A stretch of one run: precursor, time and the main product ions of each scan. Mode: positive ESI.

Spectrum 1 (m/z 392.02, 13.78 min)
149.29 57
167.18 15
199.36 44
227.39 94
233.28 58
259.30 17
261.23 100
262.17 21
279.22 61
292.19 14
293.23 19
303.49 19
304.02 19
333.18 18
346.12 38
347.06 47
354.38 20
356.02 21
357.78 23
360.12 15
360.90 20
362.14 33
363.31 15
364.20 24
365.03 22
367.84 21
370.26 22
372.29 48
372.67 25
373.17 57
374.17 72
374.48 26
375.18 56
376.10 54
381.70 27
383.85 20

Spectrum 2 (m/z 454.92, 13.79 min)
205.25 5
299.31 7
300.26 4
310.37 3
324.18 4
326.24 5
340.27 4
367.10 7
391.44 4
393.20 5
398.95 4
400.57 4
402.37 4
409.22 7
410.35 6
411.40 7
411.63 4
417.20 4
418.09 9
419.24 7
421.28 8
426.67 4
432.36 5
435.21 100
435.50 5
436.20 31
436.51 8
437.13 17
437.38 5
438.08 17
438.67 7
439.22 13
439.38 3
439.91 4
441.13 6
444.74 8

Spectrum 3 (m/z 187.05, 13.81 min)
109.49 11
115.41 54
120.76 11
126.12 3
127.47 82
129.25 11
131.01 7
136.27 100
142.20 7
144.34 9
145.33 12
146.31 8
149.46 9
152.84 4
157.00 4
158.02 4
159.06 28
163.07 2
164.12 82
168.26 13
169.32 41
170.28 23
171.22 16
178.00 4
178.76 7
182.11 14

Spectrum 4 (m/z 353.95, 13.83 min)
193.41 3
237.15 2
245.30 2
266.02 3
267.75 2
306.17 3
307.21 3
308.26 3
309.16 3
314.14 2
323.09 2
329.37 100
329.60 8
330.39 18
331.24 5
331.46 3
331.84 2
332.43 5
333.17 5
334.13 7
335.15 13
336.23 13
337.19 3
337.43 2
346.15 3

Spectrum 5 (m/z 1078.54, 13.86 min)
339.26 24
467.26 17
803.13 34
848.13 14
867.26 18
913.26 26
917.41 21
917.76 17
925.75 19
931.63 63
948.76 30
959.38 16
963.75 15
968.13 22
970.20 29
980.04 21
982.13 17
984.76 13
985.92 17
1003.54 67
1004.13 17
1004.90 23
1005.26 16
1005.92 14
1021.02 23
1022.27 38
1024.50 16
1030.51 25
1031.75 16
1038.51 34
1040.38 13
1041.18 33
1042.14 100
1043.63 33
1059.14 21
1060.76 28

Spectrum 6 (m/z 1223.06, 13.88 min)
878.11 15
879.10 2
1040.11 47
1040.41 2
1041.11 7
1222.93 100
1223.18 35

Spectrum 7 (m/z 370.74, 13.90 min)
256.36 3
270.10 3
272.08 3
280.17 6
288.10 10
290.09 8
297.13 2
298.07 7
306.18 3
308.12 3
310.29 4
314.00 2
316.10 10
317.08 3
318.07 3
323.02 5
324.16 8
325.17 3
334.08 100
334.39 7
335.16 16
336.05 23
337.23 3
344.13 3
347.12 4
351.11 5
352.10 39
352.32 5
353.10 14
354.12 14
355.05 7
356.11 3
360.13 2
362.51 5
363.23 3
365.39 3

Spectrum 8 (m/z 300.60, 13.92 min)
116.42 16
118.38 16
132.50 14
159.02 12
165.29 16
189.76 14
196.25 12
197.34 11
213.26 14
227.19 27
240.29 11
241.17 20
243.37 26
245.25 10
253.20 19
254.27 17
255.28 52
256.07 33
256.88 14
258.03 21
263.30 54
264.14 10
269.13 25
273.13 14
275.89 51
277.12 18
281.16 57
282.12 65
283.17 100
283.58 82
284.23 57
284.50 12
285.15 34
290.75 46
291.30 59
294.51 11

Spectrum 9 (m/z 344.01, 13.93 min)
120.76 16
185.44 19
186.46 11
199.41 11
213.29 47
279.11 12
282.34 12
284.24 15
285.24 16
286.30 24
296.31 27
297.23 37
298.30 48
299.14 21
301.06 15
301.85 21
304.89 36
307.04 15
308.05 10
311.30 11
313.08 22
314.76 16
315.22 16
320.13 13
321.86 11
324.14 31
325.28 71
325.51 19
326.17 80
326.46 16
327.29 100
327.54 16
331.51 17
334.33 10
335.76 10
336.38 19

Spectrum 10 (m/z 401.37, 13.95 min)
160.26 16
245.50 13
267.20 27
268.20 32
271.26 13
272.18 16
285.28 14
286.18 23
287.10 35
288.30 26
327.13 13
338.45 35
339.54 26
340.34 51
341.58 22
347.14 45
354.14 21
356.14 17
357.15 39
358.24 17
364.49 13
366.38 18
367.15 16
367.66 16
371.05 16
376.71 14
379.81 15
382.20 76
382.45 16
383.15 100
383.50 18
384.23 63
385.08 27
388.25 13
391.11 24
391.69 18

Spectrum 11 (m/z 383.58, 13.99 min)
210.13 15
225.27 13
245.13 26
267.25 13
268.17 14
269.33 17
269.69 14
309.18 21
311.18 13
318.14 16
320.21 27
321.15 15
325.07 14
327.31 24
328.18 12
334.14 18
336.14 20
337.17 28
338.26 51
342.15 24
347.39 18
347.66 18
351.23 17
354.15 24
355.43 34
360.00 12
362.99 15
364.05 85
365.21 100
365.60 25
366.20 74
367.22 62
368.20 28
373.07 50
375.81 17
379.38 12

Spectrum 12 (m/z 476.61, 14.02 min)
213.32 9
250.13 11
263.26 78
264.23 16
265.24 18
279.20 9
307.09 9
310.28 18
311.19 11
312.33 19
315.22 25
333.18 10
344.21 15
360.26 100
361.18 22
362.30 10
378.18 9
385.18 9
391.59 9
405.75 9
414.79 9
427.05 9
431.18 11
432.22 17
433.24 14
441.15 20
455.43 9
457.20 31
457.43 11
458.11 28
459.17 35
460.18 18
461.08 11
465.69 15
467.46 9
468.86 15

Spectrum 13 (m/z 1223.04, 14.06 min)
715.97 4
858.18 3
878.08 10
1040.10 36
1040.33 7
1041.12 4
1222.95 100
1223.19 39

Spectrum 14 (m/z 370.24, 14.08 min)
213.16 4
280.11 4
288.09 13
289.04 6
290.13 5
291.18 2
292.05 4
298.10 7
301.75 2
305.99 5
307.05 3
308.05 6
316.13 9
316.97 4
318.02 4
323.06 7
324.13 7
325.18 5
326.19 3
328.98 2
334.09 100
334.35 5
335.10 14
336.06 21
341.08 2
347.99 5
349.13 3
351.06 10
352.10 51
352.38 4
353.13 11
353.61 2
354.07 6
355.07 6
362.77 3
363.17 2

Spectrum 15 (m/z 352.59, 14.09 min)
221.31 3
245.32 2
256.26 2
273.20 3
283.01 2
300.63 3
305.18 3
306.17 5
307.23 3
308.30 4
311.14 3
315.23 2
316.02 2
318.20 2
320.42 2
321.10 4
327.13 3
329.35 100
329.81 6
330.39 18
331.45 7
333.22 15
334.09 13
335.14 19
335.38 2
336.03 10
336.30 3
336.90 3
341.64 4
346.18 3

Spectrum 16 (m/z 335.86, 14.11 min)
178.38 24
204.13 16
205.19 18
225.13 14
237.02 17
241.18 24
248.26 15
257.26 16
262.22 41
264.76 19
272.11 20
274.27 16
276.05 23
278.26 14
286.50 29
289.18 14
290.09 18
291.07 38
291.96 35
298.17 20
299.63 18
300.21 14
306.18 38
308.15 29
312.05 43
312.83 62
313.14 28
313.85 26
314.34 23
314.76 30
316.20 23
317.16 100
318.12 64
319.11 61
320.34 32
322.51 19

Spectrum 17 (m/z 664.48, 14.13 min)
242.17 9
278.13 11
300.01 9
339.33 28
397.03 8
461.25 9
495.24 30
501.17 16
519.31 9
550.63 8
551.40 90
552.38 58
553.35 8
601.14 13
607.41 100
607.68 10
608.44 50
609.48 11
611.22 9
619.78 10
621.23 8
626.34 16
627.37 15
627.86 16
628.31 8
629.28 12
635.45 8
637.98 8
640.51 14
644.34 63
645.33 43
645.67 13
646.28 16
647.33 29
648.43 10
654.97 15

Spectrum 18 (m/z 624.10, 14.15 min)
416.26 47
460.13 39
491.25 36
492.20 35
494.26 39
510.23 42
524.00 34
533.23 29
547.13 41
560.32 29
571.00 35
574.18 35
587.33 40
588.02 31
588.47 32
588.87 31
589.78 29
590.19 35
591.32 31
592.16 32
595.26 68
596.35 46
603.58 45
604.32 100
605.32 92
605.66 57
606.19 94
607.27 81
607.70 46
608.23 58
609.90 29
614.70 73
615.26 65
616.63 34
617.39 29
618.26 45

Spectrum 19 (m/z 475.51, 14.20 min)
263.20 100
263.49 12
264.22 14
265.45 9
279.16 16
283.12 14
310.27 10
315.27 37
315.99 11
322.27 9
344.09 11
346.21 9
359.14 14
360.22 67
361.13 18
362.15 12
363.19 10
376.15 10
385.24 11
417.63 10
426.87 10
427.39 10
431.30 10
439.26 16
439.83 11
440.29 17
442.21 10
443.23 10
447.71 14
456.24 42
457.15 39
457.47 13
458.17 46
459.30 40
466.80 12
468.18 17

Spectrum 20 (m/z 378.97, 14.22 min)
185.38 30
213.33 38
219.31 48
233.17 25
247.25 67
247.60 30
252.26 20
261.22 25
263.16 21
264.21 34
265.29 22
279.88 28
287.20 23
314.76 17
315.26 23
319.22 24
326.01 18
332.18 19
333.16 54
334.17 21
338.79 23
343.00 22
343.62 24
348.90 26
351.12 19
355.08 42
359.18 51
360.13 78
361.11 71
362.05 100
362.38 20
364.63 32
365.44 21
369.45 44
369.75 22
371.18 43

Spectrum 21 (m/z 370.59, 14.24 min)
187.16 2
272.14 4
280.15 5
288.08 11
289.08 3
290.11 9
298.15 12
306.15 5
307.20 4
308.05 4
310.40 4
313.22 2
316.11 5
318.08 2
323.11 5
324.07 9
325.15 5
326.09 3
334.08 100
334.28 4
335.11 15
335.35 3
336.10 24
337.33 3
351.21 9
352.08 40
352.26 7
353.08 9
353.29 3
354.07 17
354.56 3
355.10 5
357.13 3
360.01 2
361.19 3
364.76 4

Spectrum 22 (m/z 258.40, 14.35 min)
115.55 4
116.49 4
123.50 4
127.39 5
131.45 5
132.88 4
173.27 9
177.52 3
185.03 7
197.91 5
204.26 9
206.75 5
210.38 4
211.26 5
212.10 13
213.75 4
215.23 4
215.89 6
223.09 4
225.50 18
229.26 7
232.76 15
234.18 8
234.98 5
236.06 7
237.21 8
239.16 28
239.74 10
240.17 16
241.03 19
242.11 10
243.26 3
246.26 4
248.81 100
249.33 13
249.63 6

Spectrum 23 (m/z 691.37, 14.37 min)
349.13 25
415.13 47
421.26 24
439.25 26
496.26 27
498.12 31
510.74 30
553.14 25
562.01 25
565.09 40
569.13 26
575.29 37
596.88 31
600.22 25
615.51 26
617.15 38
623.01 26
629.26 38
636.96 66
644.33 31
645.70 55
650.13 28
654.07 48
655.27 46
656.36 27
657.28 58
664.76 49
670.14 28
671.71 79
672.39 80
673.19 96
674.16 100
674.95 30
679.13 35
681.30 40
681.77 30

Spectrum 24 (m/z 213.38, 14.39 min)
107.90 5
111.63 16
121.38 16
131.50 14
139.26 55
150.38 17
156.12 3
158.21 28
166.34 28
167.01 47
171.12 6
173.22 100
177.36 40
182.12 25
185.42 24
189.12 4
190.12 4
191.20 21
192.26 24
194.05 84
195.39 66
196.25 52
196.55 30
197.36 51
198.22 99
200.50 39
201.25 13
201.76 45
206.62 25
207.13 31
210.01 26
211.81 75
213.12 5

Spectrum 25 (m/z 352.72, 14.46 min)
167.53 3
211.26 2
226.26 2
233.17 3
237.21 2
243.24 2
273.13 4
291.34 5
296.26 3
306.22 4
307.13 3
308.23 5
320.26 3
322.17 3
325.14 4
325.63 2
326.13 2
329.34 100
329.59 15
330.33 22
330.56 4
331.21 4
333.20 9
334.19 9
335.12 18
335.50 3
336.15 7
338.54 4
340.76 3
342.07 4
342.76 3
344.11 6

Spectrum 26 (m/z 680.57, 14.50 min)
389.76 18
501.35 20
511.32 19
535.32 44
535.63 20
537.14 29
555.36 18
563.01 21
567.39 21
570.13 26
584.87 23
590.28 20
591.76 26
602.74 23
612.56 19
621.94 22
625.45 27
633.88 19
640.78 48
641.43 40
642.99 21
643.91 28
644.78 38
645.65 27
649.38 21
655.26 41
656.84 23
657.70 26
660.48 27
661.36 100
662.42 66
663.30 74
664.22 40
665.51 36
671.01 24
673.76 51

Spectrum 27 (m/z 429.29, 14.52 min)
236.26 15
249.23 15
283.12 17
297.19 17
300.21 34
313.30 23
316.18 16
319.02 14
328.19 22
347.04 21
359.01 19
368.13 25
371.02 15
377.51 19
382.04 24
385.18 17
387.30 14
391.62 18
393.18 14
394.16 17
395.34 37
399.85 13
404.76 19
409.74 15
410.41 29
410.70 21
411.29 100
411.53 19
412.23 48
412.47 23
413.23 44
413.44 20
416.45 18
419.93 18
421.15 14
421.74 50

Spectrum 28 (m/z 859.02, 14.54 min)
537.13 19
586.13 23
647.13 19
655.13 32
658.18 24
683.51 40
718.38 18
722.63 22
725.51 18
729.26 32
734.01 27
751.02 38
757.38 100
760.13 18
775.39 16
785.01 26
785.54 51
792.00 16
803.77 48
806.88 19
808.76 25
812.00 23
821.06 34
821.64 22
822.47 71
823.68 53
826.31 66
828.51 26
835.26 28
837.13 45
839.08 36
841.30 33
847.63 20
850.50 35
852.04 25
858.88 18

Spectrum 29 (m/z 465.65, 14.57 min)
300.21 16
301.19 18
321.14 18
325.25 21
326.17 15
331.24 15
350.20 17
352.17 20
363.23 17
391.13 15
397.51 20
406.32 20
411.79 22
418.14 29
419.39 28
420.25 31
421.18 24
422.15 18
426.61 18
431.23 22
435.07 22
437.10 16
438.03 28
443.88 15
446.15 100
446.46 17
447.28 97
448.21 73
448.57 28
449.17 52
450.22 20
455.22 16
455.62 18
456.18 17
458.70 16
463.76 20

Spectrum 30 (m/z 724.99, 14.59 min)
259.13 18
363.13 18
369.13 18
401.13 18
407.03 20
410.13 19
421.26 19
480.39 28
483.50 19
508.88 21
563.25 20
594.27 31
617.97 33
635.26 23
636.93 27
637.47 17
651.35 29
659.92 30
678.21 31
680.33 24
681.46 32
686.23 21
686.82 33
687.83 27
688.46 27
689.93 45
691.22 37
694.16 46
695.14 20
704.13 27
705.42 54
706.34 100
706.86 28
707.55 51
708.61 48
709.33 28

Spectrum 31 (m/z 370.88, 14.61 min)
231.20 4
272.19 7
280.14 7
288.04 13
289.07 3
290.08 12
292.15 3
298.17 11
306.10 7
308.16 3
310.24 4
316.06 11
317.99 3
323.21 3
324.08 9
325.13 2
326.09 4
327.34 2
328.12 4
330.26 3
334.08 100
334.29 14
335.07 26
336.06 26
336.33 8
340.38 3
341.18 3
348.02 4
351.16 9
352.11 59
352.42 6
353.10 14
353.34 2
354.09 19
355.12 8
361.97 3

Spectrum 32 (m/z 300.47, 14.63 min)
109.51 12
125.60 10
135.47 29
154.38 13
168.35 10
205.33 11
219.11 21
231.13 21
239.17 16
240.13 22
241.21 26
245.18 37
249.88 13
253.21 33
254.20 26
255.22 27
256.15 23
257.38 29
263.23 66
264.38 14
271.18 23
276.63 13
278.64 29
281.19 96
281.44 50
282.23 14
283.13 100
283.85 32
284.25 50
284.94 16
287.60 10
289.76 13
290.32 19
290.84 38
292.13 42
292.63 14

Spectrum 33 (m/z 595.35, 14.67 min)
341.38 27
355.26 20
356.06 27
358.03 22
453.34 29
464.18 18
479.13 30
480.23 20
481.15 37
490.76 18
497.88 25
505.24 24
512.18 21
520.13 36
524.89 52
527.50 19
528.51 18
536.31 20
540.81 22
544.57 39
547.94 21
548.90 17
551.22 26
558.01 38
559.16 36
564.19 30
570.39 21
570.88 20
575.51 20
576.19 96
576.69 43
577.23 100
578.21 90
579.31 21
580.02 30
582.92 28

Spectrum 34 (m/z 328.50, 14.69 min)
149.35 13
212.06 12
217.25 15
243.24 17
249.73 17
251.04 12
271.37 22
273.13 12
280.13 14
280.60 19
281.25 27
282.30 23
283.22 60
284.19 11
285.97 25
286.97 21
288.95 13
291.66 12
297.17 31
298.13 19
299.02 38
301.25 50
303.92 12
304.94 26
306.80 13
309.23 70
309.40 21
310.07 31
310.31 13
311.15 100
311.53 13
312.24 29
313.32 21
316.38 19
318.54 19
320.93 20

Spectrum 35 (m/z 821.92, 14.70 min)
375.01 23
406.26 74
425.28 28
434.26 22
609.63 23
610.29 44
641.65 27
671.13 29
694.90 30
695.28 22
696.26 31
697.61 23
719.01 23
725.76 36
728.63 97
734.01 35
742.26 22
743.63 28
746.29 54
748.45 23
776.45 31
777.59 29
782.38 35
783.87 31
784.84 48
785.34 23
788.28 63
790.58 60
802.50 68
802.82 25
803.39 62
804.62 57
805.13 47
805.63 100
808.14 62
811.98 37

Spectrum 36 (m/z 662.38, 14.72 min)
296.24 8
314.18 11
337.24 9
338.23 8
357.13 9
439.30 11
460.89 8
488.31 8
495.30 72
496.25 14
498.16 9
501.38 9
546.65 13
547.34 8
551.40 100
551.63 16
552.37 39
573.35 9
580.37 7
602.19 8
607.44 59
607.67 12
609.15 15
619.13 11
624.82 8
626.32 40
626.52 8
627.35 13
642.31 14
643.25 35
644.36 61
644.72 17
645.34 43
645.63 9
646.48 27
650.63 9

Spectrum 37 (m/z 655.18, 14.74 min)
221.01 13
395.01 14
412.01 22
435.24 16
457.17 21
493.16 17
495.01 25
521.22 19
565.25 13
576.51 14
586.01 15
587.71 13
591.19 16
597.24 17
599.48 18
600.26 19
605.13 32
607.50 19
608.04 23
611.24 24
613.25 17
616.92 25
617.86 18
618.66 21
619.35 20
620.38 13
626.20 20
635.30 21
635.59 20
636.27 100
636.63 13
637.32 35
638.17 24
639.18 18
646.26 17
648.37 16

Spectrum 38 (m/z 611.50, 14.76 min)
310.26 31
376.01 19
383.01 19
433.08 20
481.32 30
482.14 17
494.38 20
495.31 44
498.32 32
512.74 20
514.09 21
515.48 22
521.97 20
532.38 20
543.26 18
543.76 16
548.24 33
549.19 29
551.10 23
564.28 58
565.01 29
568.04 24
568.59 32
573.72 22
574.10 21
574.73 30
581.46 16
584.29 16
591.54 45
592.25 84
593.21 100
594.26 31
595.29 18
596.76 38
598.39 17
602.94 33

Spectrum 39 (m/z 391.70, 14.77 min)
149.25 28
167.25 14
199.25 34
227.31 23
233.28 28
246.26 12
259.25 15
260.54 19
261.24 54
262.22 14
276.97 12
278.06 27
279.23 24
287.23 19
317.23 14
328.16 15
330.64 12
342.16 20
344.13 13
345.20 31
346.14 17
347.18 16
355.16 14
357.13 11
359.11 29
362.33 21
367.76 12
370.77 15
372.13 27
372.52 15
373.17 47
374.10 100
375.20 38
376.32 26
381.64 37
383.97 14

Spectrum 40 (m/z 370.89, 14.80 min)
256.29 2
272.12 5
273.08 2
280.16 5
288.08 12
288.29 2
289.21 3
290.12 10
292.15 2
298.10 9
304.07 3
306.05 4
307.16 2
308.08 4
311.22 2
312.39 3
316.01 7
317.08 3
318.05 4
323.15 2
324.13 8
325.12 3
326.09 4
334.10 100
334.29 14
335.13 16
335.40 5
336.14 25
345.63 4
347.12 2
351.21 7
352.08 42
353.11 11
354.11 14
355.09 5
360.33 3

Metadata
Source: Actinobacteria
Acquired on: amaZon ETD
Study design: Extracts of marine actinomycete strains from a culture library were grown in IPS-2 medium and extracted with ethyl acetate or butanol for metabolomic profiling. The design compares strains and extraction solvents, with no replicates.
Preparation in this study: 1 L cultures in IPS-2 medium extracted with EtOAc or BuOH; 100 ug analysed by LC-MS/MS on amaZon ETD ion trap.
Run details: extract: butanol; strain: CNT335; method: amaZon ETD ion trap; medium: IPS-2
Study: actinomycete CNQ796, CNQ027, CNP993, CNP994, CNT335, CNX449, CNX657 extracts
